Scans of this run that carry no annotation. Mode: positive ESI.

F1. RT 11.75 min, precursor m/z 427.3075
BEGIN PEAKS
{90.977, 31};
{158.966, 23};
{226.955, 17};
{425.359, 5};
{427.307, 100}
END PEAKS

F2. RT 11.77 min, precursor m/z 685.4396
BEGIN PEAKS
{87.043, 39};
{117.092, 18};
{157.124, 9};
{158.966, 14};
{216.926, 7};
{233.176, 8};
{670.789, 11};
{682.467, 8};
{683.452, 9};
{685.439, 100}
END PEAKS

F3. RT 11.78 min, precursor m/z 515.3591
BEGIN PEAKS
{107.967, 5};
{158.967, 8};
{513.429, 4};
{515.359, 100}
END PEAKS

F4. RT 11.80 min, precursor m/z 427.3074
BEGIN PEAKS
{90.976, 27};
{158.966, 35};
{226.954, 15};
{425.257, 5};
{425.292, 6};
{427.307, 100}
END PEAKS

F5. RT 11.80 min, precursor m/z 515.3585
BEGIN PEAKS
{90.978, 8};
{107.967, 7};
{158.965, 10};
{184.982, 4};
{226.956, 9};
{243.943, 5};
{469.329, 5};
{515.359, 100}
END PEAKS

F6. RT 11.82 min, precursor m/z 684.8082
BEGIN PEAKS
{87.045, 100};
{117.093, 15};
{157.123, 16};
{203.131, 24};
{229.146, 28};
{261.171, 18};
{417.254, 17};
{475.292, 14};
{591.381, 15};
{671.120, 16}
END PEAKS

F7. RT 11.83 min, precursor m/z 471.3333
BEGIN PEAKS
{90.977, 5};
{135.004, 4};
{158.966, 5};
{469.323, 4};
{471.333, 100}
END PEAKS

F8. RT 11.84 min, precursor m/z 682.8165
BEGIN PEAKS
{87.045, 100};
{117.092, 17};
{200.124, 14};
{203.133, 24};
{417.251, 20};
{495.272, 15};
{551.327, 16};
{607.396, 22};
{663.453, 24};
{679.467, 16}
END PEAKS

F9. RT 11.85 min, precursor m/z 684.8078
BEGIN PEAKS
{87.045, 100};
{117.093, 15};
{200.124, 12};
{203.133, 28};
{226.952, 13};
{229.143, 11};
{261.171, 12};
{341.197, 11};
{417.251, 16};
{475.291, 13}
END PEAKS

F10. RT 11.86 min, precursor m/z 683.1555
BEGIN PEAKS
{87.045, 100};
{200.126, 15};
{203.132, 46};
{261.176, 13};
{341.198, 14};
{475.290, 16};
{495.270, 13};
{533.331, 20};
{551.335, 23};
{591.380, 13}
END PEAKS

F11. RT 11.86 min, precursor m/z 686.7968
BEGIN PEAKS
{87.044, 26};
{117.091, 7};
{200.125, 9};
{203.131, 11};
{394.247, 9};
{417.248, 6};
{475.296, 8};
{533.332, 7};
{671.119, 7};
{686.794, 100}
END PEAKS

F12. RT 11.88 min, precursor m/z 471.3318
BEGIN PEAKS
{135.005, 4};
{469.381, 6};
{471.331, 100}
END PEAKS

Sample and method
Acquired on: maXis
This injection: method: C18 RP-UHPLC, maXis Impact, positive mode; run type: blank
